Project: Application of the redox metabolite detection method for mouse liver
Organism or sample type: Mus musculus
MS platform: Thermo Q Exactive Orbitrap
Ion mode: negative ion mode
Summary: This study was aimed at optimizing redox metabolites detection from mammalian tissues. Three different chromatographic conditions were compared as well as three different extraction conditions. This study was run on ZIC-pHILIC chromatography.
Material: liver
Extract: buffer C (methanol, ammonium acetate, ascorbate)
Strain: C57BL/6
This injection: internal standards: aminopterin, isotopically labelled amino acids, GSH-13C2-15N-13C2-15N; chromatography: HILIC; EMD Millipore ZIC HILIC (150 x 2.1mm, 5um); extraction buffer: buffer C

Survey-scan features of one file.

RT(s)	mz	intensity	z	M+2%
422	366.080	1.8e5	1	10
422	388.062	2.5e4	-	-
422	122.968	9.6e4	-	-
422	122.086	5.5e4	-	-
422	310.878	2.5e4	-	-
422	262.907	2.5e4	-	-
422	144.976	2.3e4	-	-
424	159.030	4.2e4	-	-
424	159.066	4.0e4	-	-
424	148.033	3.4e4	-	-
424	192.973	2.5e4	-	-
424	360.889	2.2e4	-	-
425	228.932	1.3e5	-	-
425	206.950	9.2e4	-	-
425	184.968	3.7e4	-	-
425	294.904	3.6e4	-	-
427	188.939	1.1e5	-	-
427	96.977	9.2e4	-	-
427	140.978	9.0e4	-	-
427	74.991	7.1e4	-	-
427	302.161	5.0e4	-	-
427	93.019	3.1e4	-	-
427	138.942	2.3e4	-	-
427	103.004	2.1e4	-	-
428	177.041	1.4e5	-	-
428	267.073	1.0e5	-	-
428	154.947	6.4e4	-	-
428	222.915	4.9e4	-	-
428	219.099	2.3e4	-	-
430	204.913	6.9e4	-	-
430	244.906	4.7e4	-	-
430	254.034	3.9e4	-	-
430	320.896	3.6e4	-	-
430	160.062	2.7e4	-	-
430	220.936	2.5e4	-	-
432	255.032	2.5e4	-	-
432	255.089	2.2e4	-	-
432	283.088	2.2e4	-	-
432	304.067	2.1e4	-	-
433	96.977	9.6e4	-	-
433	113.061	3.7e4	-	-
433	153.092	2.9e4	-	-
433	228.000	2.3e4	-	-
433	312.914	2.3e4	-	-
435	282.084	1.7e5	-	-
435	806.137	7.5e4	1	-
435	232.925	4.2e4	-	-
435	151.076	3.3e4	-	-
435	123.009	2.7e4	-	-
435	207.012	2.5e4	-	-
435	170.997	2.3e4	-	-
435	80.012	2.1e4	-	-
436	410.564	8.3e4	2	-
436	302.055	6.5e4	-	-
436	822.139	4.4e4	-	-
436	164.058	4.3e4	-	-
436	195.051	3.6e4	-	-
436	828.118	3.3e4	-	-
436	106.023	3.1e4	-	-
436	132.868	3.0e4	-	-
436	148.033	2.9e4	-	-
436	171.030	2.7e4	-	-
436	109.041	2.6e4	-	-
436	163.040	2.4e4	-	-
436	503.196	2.1e4	-	-
436	457.175	2.0e4	-	-
438	207.034	5.2e4	-	-
438	279.036	3.7e4	-	-
438	276.932	3.1e4	-	-
438	72.993	2.8e4	-	-
438	219.032	2.2e4	-	-
439	169.992	3.9e4	-	-
439	138.942	2.1e4	-	-
441	297.047	1.7e5	-	-
441	88.040	1.1e5	-	-
441	179.056	9.5e4	-	-
441	300.040	7.9e4	-	-
441	131.046	3.8e4	-	-
441	127.999	3.6e4	-	-
441	455.097	2.8e4	-	-
441	346.056	2.4e4	-	-
441	344.036	2.2e4	-	-
441	221.118	2.1e4	-	-
442	218.031	3.3e4	-	-
442	255.110	3.2e4	-	-
442	141.019	2.4e4	-	-
442	126.020	2.4e4	-	-
442	92.025	2.3e4	-	-
442	180.989	2.1e4	-	-
444	292.544	5.2e4	-	-
444	265.073	2.9e4	-	-
444	240.110	2.7e4	-	-
444	299.044	2.4e4	-	-
444	125.024	2.4e4	-	-
444	144.975	2.0e4	-	-
445	120.070	3.8e4	-	-
445	149.046	3.7e4	-	-
445	173.958	2.3e4	-	-
445	119.050	2.1e4	-	-
446	586.097	7.3e4	-	-
